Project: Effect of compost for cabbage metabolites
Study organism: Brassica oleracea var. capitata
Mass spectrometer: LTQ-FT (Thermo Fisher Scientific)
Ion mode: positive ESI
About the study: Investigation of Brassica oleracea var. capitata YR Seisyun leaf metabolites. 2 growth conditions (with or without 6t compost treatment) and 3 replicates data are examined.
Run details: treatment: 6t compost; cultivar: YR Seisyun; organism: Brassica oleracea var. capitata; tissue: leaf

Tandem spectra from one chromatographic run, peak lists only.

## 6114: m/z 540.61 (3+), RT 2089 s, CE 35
m/z (Th)|intensity
276.24|205
325.29|263
327.11|167
329.23|385
377.14|221
406.12|294
423.48|69
464.18|212
472.09|244
495.51|412
498.20|294
512.43|384
513.38|59
522.26|1000
522.89|78
735.43|219
744.84|116
808.47|173

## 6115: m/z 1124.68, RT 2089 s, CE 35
m/z (Th)|intensity
994.62|76
995.74|59
1037.64|31
1038.60|31
1065.72|977
1066.65|1000
1095.60|33
1096.69|36
1105.64|224
1106.66|245

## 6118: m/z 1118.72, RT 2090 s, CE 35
m/z (Th)|intensity
529.27|389
606.72|50
724.20|579
836.29|322
837.64|117
904.39|558
956.30|1000
1005.86|174
1061.82|73
1071.18|263
1100.43|95

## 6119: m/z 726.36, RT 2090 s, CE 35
m/z (Th)|intensity
275.51|83
292.09|139
311.35|125
371.54|80
401.30|81
463.15|158
471.61|95
509.35|86
510.30|99
555.44|188
596.42|681
597.90|201
608.49|490
609.23|947
613.47|1000
614.49|295
627.26|730
628.57|254
679.86|192
685.36|150
707.42|554
708.52|301

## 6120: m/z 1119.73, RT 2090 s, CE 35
m/z (Th)|intensity
538.75|303
544.32|244
578.24|109
583.59|48
712.18|288
733.61|306
776.15|234
794.64|43
795.32|464
796.46|287
799.40|181
810.96|1000
817.66|162
833.43|378
894.75|60
920.63|200
939.05|294
1006.68|695
1009.21|375
1016.39|369
1044.30|276
1091.64|453

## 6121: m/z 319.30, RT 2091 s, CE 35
m/z (Th)|intensity
265.38|33
282.26|432
283.27|194
300.33|1000
301.29|431

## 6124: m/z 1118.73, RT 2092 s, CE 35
m/z (Th)|intensity
536.09|632
675.69|1000
823.79|929
862.28|652
930.70|599
938.33|347
1028.14|198
1063.14|366

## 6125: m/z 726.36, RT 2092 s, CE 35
m/z (Th)|intensity
281.35|56
292.15|44
315.43|44
335.34|80
337.36|43
381.47|48
453.13|85
469.26|62
595.64|203
596.50|273
608.24|500
609.32|493
610.26|45
613.44|1000
627.39|577
628.59|56
637.74|77
667.10|91
685.63|43
693.25|64
707.25|283
708.26|277

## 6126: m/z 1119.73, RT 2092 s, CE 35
m/z (Th)|intensity
511.20|325
675.61|873
704.60|817
764.51|264
795.36|568
863.59|640
881.43|374
994.46|662
1008.30|1000
1089.11|617
1101.86|922

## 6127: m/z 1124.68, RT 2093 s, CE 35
m/z (Th)|intensity
994.65|68
995.64|61
1037.71|38
1065.69|1000
1066.65|806
1095.71|33
1105.70|223
1106.65|205

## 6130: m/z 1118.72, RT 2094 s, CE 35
m/z (Th)|intensity
534.64|102
668.08|211
689.18|344
748.15|1000
875.80|56
955.90|546
956.71|213
1100.67|159

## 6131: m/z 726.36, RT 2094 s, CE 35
m/z (Th)|intensity
315.30|83
317.24|47
333.27|66
361.02|59
447.42|48
487.21|81
591.61|44
595.52|156
596.27|461
608.30|50
609.34|267
612.08|145
612.77|73
613.44|1000
614.47|141
627.45|610
628.73|106
680.31|46
685.36|47
707.40|339
708.31|171
710.96|56

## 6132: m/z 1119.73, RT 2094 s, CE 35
m/z (Th)|intensity
475.04|1000
517.38|367
578.21|586
615.33|365
648.52|459
665.30|496
736.61|236
782.10|213
784.40|524
821.47|562
936.46|120
956.47|485
957.35|242
962.45|845
1008.85|159
1028.98|548
1047.59|253
1101.72|184

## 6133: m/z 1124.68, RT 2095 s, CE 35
m/z (Th)|intensity
994.64|79
995.61|57
1037.67|36
1038.67|36
1065.70|1000
1066.65|876
1096.78|36
1105.65|210
1106.63|238

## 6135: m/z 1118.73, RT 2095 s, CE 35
m/z (Th)|intensity
401.26|1000
485.41|966
501.21|948
687.54|871
751.15|178
794.91|800
862.62|673
890.33|135
1090.93|425

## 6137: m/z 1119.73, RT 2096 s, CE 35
m/z (Th)|intensity
329.05|514
507.79|582
632.12|728
680.52|351
705.29|204
737.46|382
767.43|498
777.07|973
882.64|125
939.42|755
946.96|282
948.59|107
957.33|137
1007.18|140
1083.39|625
1084.92|183
1101.13|851
1103.01|1000

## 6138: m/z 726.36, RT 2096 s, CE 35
m/z (Th)|intensity
293.24|59
333.15|57
363.79|96
435.61|50
481.29|66
484.29|89
563.58|60
564.37|49
584.16|89
596.41|883
608.48|674
609.40|390
612.04|102
613.36|1000
614.45|160
627.45|771
676.91|61
685.33|94
690.81|62
707.33|450
708.30|469
709.86|99

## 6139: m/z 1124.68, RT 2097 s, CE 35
m/z (Th)|intensity
994.55|53
995.66|70
1038.70|35
1065.66|920
1066.63|1000
1096.72|32
1105.66|198
1106.63|252

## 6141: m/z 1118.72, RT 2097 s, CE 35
m/z (Th)|intensity
395.12|275
585.60|162
633.25|167
998.25|544
1011.08|1000
1089.50|130

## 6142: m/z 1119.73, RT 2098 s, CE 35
m/z (Th)|intensity
486.17|491
598.76|532
776.69|202
777.29|399
795.47|757
931.56|1000
957.15|896
974.76|241
980.56|370
990.52|824
1021.42|202
1022.07|141
1083.05|719
1101.30|572

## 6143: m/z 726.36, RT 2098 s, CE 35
m/z (Th)|intensity
204.95|183
324.16|84
333.07|89
334.40|123
443.16|87
465.33|145
470.26|118
471.40|123
474.03|173
562.41|150
563.56|552
595.18|80
596.46|442
608.40|229
613.25|1000
614.53|149
627.48|683
628.30|195
667.19|89
685.62|141
707.60|230
708.64|87

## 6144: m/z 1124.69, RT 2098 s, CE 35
m/z (Th)|intensity
994.55|77
995.62|84
1037.59|42
1038.68|41
1065.65|971
1066.60|1000
1095.67|34
1096.72|43
1105.71|246
1106.66|260

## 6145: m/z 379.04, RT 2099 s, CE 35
m/z (Th)|intensity
310.04|409
310.95|1000

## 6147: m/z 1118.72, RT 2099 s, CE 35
m/z (Th)|intensity
487.47|1000
793.75|184
794.65|744
795.41|341
962.85|757
1009.08|477

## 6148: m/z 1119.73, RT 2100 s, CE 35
m/z (Th)|intensity
609.27|352
680.38|415
681.31|136
781.66|164
810.92|646
908.80|299
917.85|229
957.45|655
965.53|402
1055.81|521
1073.36|96
1091.53|1000
1119.60|617

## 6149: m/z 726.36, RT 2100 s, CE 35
m/z (Th)|intensity
294.09|71
333.22|150
334.37|62
335.53|66
412.60|67
563.03|60
564.24|97
596.36|350
608.30|180
609.14|179
613.39|1000
626.89|130
627.52|473
628.48|316
680.53|66
689.54|67
692.05|74
694.48|62
702.77|59
703.67|70
708.15|642
726.44|65

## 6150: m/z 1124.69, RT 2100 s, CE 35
m/z (Th)|intensity
994.67|66
995.65|60
1038.70|37
1065.72|666
1066.67|1000
1096.59|44
1105.67|145
1106.78|260

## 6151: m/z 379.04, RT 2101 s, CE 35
m/z (Th)|intensity
309.97|308
310.96|1000

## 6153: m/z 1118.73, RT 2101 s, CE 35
m/z (Th)|intensity
517.30|467
648.50|174
665.16|266
686.46|128
761.47|136
768.70|1000
781.78|539
809.29|570
836.19|648
863.65|827
955.21|353
956.17|77
1100.65|636

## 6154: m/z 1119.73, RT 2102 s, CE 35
m/z (Th)|intensity
440.47|558
778.32|160
781.43|248
829.73|489
837.25|430
877.80|186
939.65|176
957.73|1000
1061.45|94
1083.07|223
1091.55|149
1101.24|149
1104.01|142

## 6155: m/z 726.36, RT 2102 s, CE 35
m/z (Th)|intensity
294.94|65
337.40|65
342.61|54
349.28|81
424.29|59
517.67|95
564.58|94
580.02|108
587.58|99
596.47|339
597.19|136
608.25|225
609.38|111
612.14|111
613.42|1000
627.40|973
652.02|69
666.20|121
667.59|99
685.26|234
707.50|412
708.57|610

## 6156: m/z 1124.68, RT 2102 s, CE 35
m/z (Th)|intensity
994.59|73
995.59|66
1037.65|44
1038.73|39
1065.68|1000
1066.64|869
1095.66|35
1096.72|34
1105.68|235
1106.66|230

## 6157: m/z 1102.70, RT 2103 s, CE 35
m/z (Th)|intensity
339.16|91
485.26|285
486.21|174
504.29|52
536.29|51
607.31|99
632.25|60
647.21|317
648.23|203
665.27|1000
666.29|513
875.38|50
891.52|75
892.42|136
893.39|51
970.39|57
971.37|55
989.60|46
1043.52|136
1044.49|132
1083.61|215
1084.60|302

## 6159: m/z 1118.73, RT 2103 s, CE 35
m/z (Th)|intensity
456.25|431
664.50|414
682.11|242
763.65|217
809.14|297
858.39|169
894.19|1000
955.74|249
989.40|148
994.37|249
1034.47|273
1048.61|600
1090.49|343
1100.80|768

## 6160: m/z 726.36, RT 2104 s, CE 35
m/z (Th)|intensity
316.50|58
371.47|63
455.32|90
469.30|48
524.29|129
569.22|59
571.47|68
596.37|697
608.48|448
609.47|248
613.36|1000
614.47|168
622.12|107
627.39|791
628.45|448
674.31|61
680.46|91
683.77|64
685.48|268
690.16|108
707.48|248
708.40|422

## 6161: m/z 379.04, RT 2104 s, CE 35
m/z (Th)|intensity
310.13|389
311.03|1000

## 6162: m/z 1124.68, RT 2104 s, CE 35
m/z (Th)|intensity
994.58|70
995.60|55
1037.57|37
1038.66|36
1065.65|1000
1066.65|911
1095.68|31
1096.64|32
1105.69|221
1106.66|227

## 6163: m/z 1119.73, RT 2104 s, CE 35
m/z (Th)|intensity
673.34|709
683.55|507
722.75|204
734.60|373
746.32|635
827.03|283
831.63|337
895.29|1000
957.94|126
994.50|350
1047.71|226
1060.46|519
1073.72|498
1075.47|789
1101.54|581

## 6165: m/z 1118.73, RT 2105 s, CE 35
m/z (Th)|intensity
421.98|112
647.37|94
665.65|56
667.39|155
709.02|70
795.54|125
899.80|98
956.40|1000
971.66|260
992.73|141
1048.06|181
1075.54|59
1088.91|254

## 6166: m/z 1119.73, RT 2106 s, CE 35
m/z (Th)|intensity
431.11|253
471.99|376
500.21|85
501.58|133
556.35|354
590.01|101
603.56|466
683.24|117
693.32|914
736.45|1000
753.54|246
779.20|170
786.39|261
795.54|101
807.61|230
810.35|729
846.29|300
892.10|314
1062.82|117
1075.79|533
1091.56|559
1101.55|982

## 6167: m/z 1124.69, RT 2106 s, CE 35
m/z (Th)|intensity
994.55|79
995.68|76
1037.73|46
1065.64|1000
1066.65|987
1096.66|31
1105.64|245
1106.70|244

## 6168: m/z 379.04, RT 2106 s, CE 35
m/z (Th)|intensity
310.00|318
310.98|1000

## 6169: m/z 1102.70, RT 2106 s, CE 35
m/z (Th)|intensity
339.26|54
485.35|263
486.26|158
504.29|41
514.26|33
536.20|35
598.36|38
607.35|101
632.26|33
647.31|288
648.36|114
665.27|1000
666.35|274
745.35|34
891.35|80
892.33|105
970.51|39
988.44|32
1043.42|157
1044.48|60
1083.58|231
1084.66|171

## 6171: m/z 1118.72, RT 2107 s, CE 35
m/z (Th)|intensity
600.32|217
670.01|123
809.09|344
828.70|405
922.52|753
992.94|1000
1075.85|478
1100.09|772

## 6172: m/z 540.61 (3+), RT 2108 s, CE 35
m/z (Th)|intensity
272.64|160
275.32|158
309.65|171
327.31|131
329.29|295
354.30|173
378.20|59
458.42|176
462.24|177
473.17|69
491.29|990
494.17|64
497.80|232
508.15|211
509.66|766
512.56|330
517.12|291
522.45|403
523.46|56
736.43|1000
741.58|367
986.61|312

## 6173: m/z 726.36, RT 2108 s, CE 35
m/z (Th)|intensity
319.23|89
323.07|94
332.73|64
371.40|59
431.95|84
445.28|102
461.49|71
564.09|66
575.04|63
596.55|293
608.23|242
609.32|438
613.32|1000
614.55|102
627.43|619
628.52|100
685.50|86
692.43|60
703.38|93
707.33|448
708.24|476
711.25|95

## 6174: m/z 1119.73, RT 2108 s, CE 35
m/z (Th)|intensity
376.96|235
485.27|523
777.21|220
810.16|234
818.98|1000
924.53|150
989.78|307
1039.05|141
1056.89|171
1059.48|329
1087.75|826
1100.76|517

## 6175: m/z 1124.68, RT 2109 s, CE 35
m/z (Th)|intensity
994.59|50
995.59|75
1037.63|33
1038.64|32
1065.68|779
1066.65|1000
1096.70|34
1105.70|178
1106.67|254

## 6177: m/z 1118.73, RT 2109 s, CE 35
m/z (Th)|intensity
611.60|188
1000.26|360
1098.65|877
1100.02|1000

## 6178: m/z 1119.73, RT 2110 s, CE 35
m/z (Th)|intensity
442.42|70
566.12|104
590.42|323
635.31|162
795.52|168
811.47|173
819.76|59
828.50|79
957.56|1000
962.81|252
1004.69|70
1031.27|134
1091.64|827

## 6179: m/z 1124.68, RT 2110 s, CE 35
m/z (Th)|intensity
863.47|30
994.62|72
995.56|77
1038.65|43
1065.70|878
1066.66|1000
1096.79|33
1105.68|210
1106.68|267

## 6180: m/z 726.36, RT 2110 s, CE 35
m/z (Th)|intensity
295.48|70
306.91|89
332.94|119
371.08|112
377.35|55
433.86|108
595.27|125
596.54|303
608.30|283
609.27|444
610.32|97
613.41|1000
614.11|118
627.40|630
628.38|274
633.54|60
680.22|71
685.58|65
703.51|82
707.14|269
708.15|118
716.31|134

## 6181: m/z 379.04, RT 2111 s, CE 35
m/z (Th)|intensity
310.04|381
310.96|1000

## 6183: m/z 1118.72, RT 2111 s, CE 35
m/z (Th)|intensity
532.55|881
665.43|705
777.15|212
832.24|139
888.43|149
916.77|370
920.39|289
948.58|1000
1100.44|340

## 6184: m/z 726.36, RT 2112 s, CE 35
m/z (Th)|intensity
317.40|203
333.19|124
337.15|167
340.39|155
361.75|171
404.52|189
439.25|116
491.16|135
537.52|124
553.56|138
596.44|399
608.29|370
609.24|675
613.14|1000
614.08|289
614.72|166
627.38|883
685.58|156
698.28|208
707.29|550
708.30|598
710.81|171

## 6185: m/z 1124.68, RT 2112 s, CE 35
m/z (Th)|intensity
863.48|31
994.59|79
995.71|60
1037.57|39
1038.72|33
1065.64|1000
1066.63|817
1096.67|32
1105.67|220
1106.65|216

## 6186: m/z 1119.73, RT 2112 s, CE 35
m/z (Th)|intensity
732.22|158
747.62|356
795.89|119
877.58|267
902.71|506
930.87|271
957.10|1000
1007.72|362
1052.83|255
1087.30|251
1091.92|539
1101.27|645

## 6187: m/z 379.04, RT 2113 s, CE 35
m/z (Th)|intensity
309.99|316
310.98|1000

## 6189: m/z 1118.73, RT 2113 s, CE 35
m/z (Th)|intensity
420.38|1000
505.26|487
764.19|293
776.52|590
921.87|210
955.93|604
989.30|823
1014.87|482
1054.09|834
1076.13|430
1100.12|414

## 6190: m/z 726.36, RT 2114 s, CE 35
m/z (Th)|intensity
276.98|84
294.97|87
341.41|79
400.84|80
451.62|128
514.19|84
515.43|79
545.80|89
563.51|97
578.85|79
595.81|394
596.60|257
608.45|562
609.29|411
613.36|1000
614.45|292
627.37|914
628.37|115
654.81|97
685.39|100
707.35|744
708.27|502

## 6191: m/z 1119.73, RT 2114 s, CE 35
m/z (Th)|intensity
448.13|139
739.56|200
763.88|164
785.25|108
810.57|623
811.17|820
828.40|83
834.93|273
845.20|351
931.92|305
940.32|546
956.68|322
957.54|107
1008.81|288
1021.65|424
1062.57|172
1076.93|435
1091.95|1000
1100.83|361
1101.44|387
1102.18|140

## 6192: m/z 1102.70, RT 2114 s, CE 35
m/z (Th)|intensity
339.18|105
391.40|63
485.35|294
486.29|255
514.38|47
607.28|87
608.18|58
647.34|285
648.41|169
665.21|1000
666.37|520
746.19|41
834.41|44
891.63|69
892.39|91
893.28|51
970.43|84
988.43|69
1043.41|176
1044.48|176
1083.50|235
1084.53|290

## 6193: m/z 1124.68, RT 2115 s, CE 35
m/z (Th)|intensity
994.56|72
995.70|75
1037.66|33
1038.75|37
1065.63|1000
1066.65|998
1095.67|31
1096.75|39
1105.68|235
1106.65|267
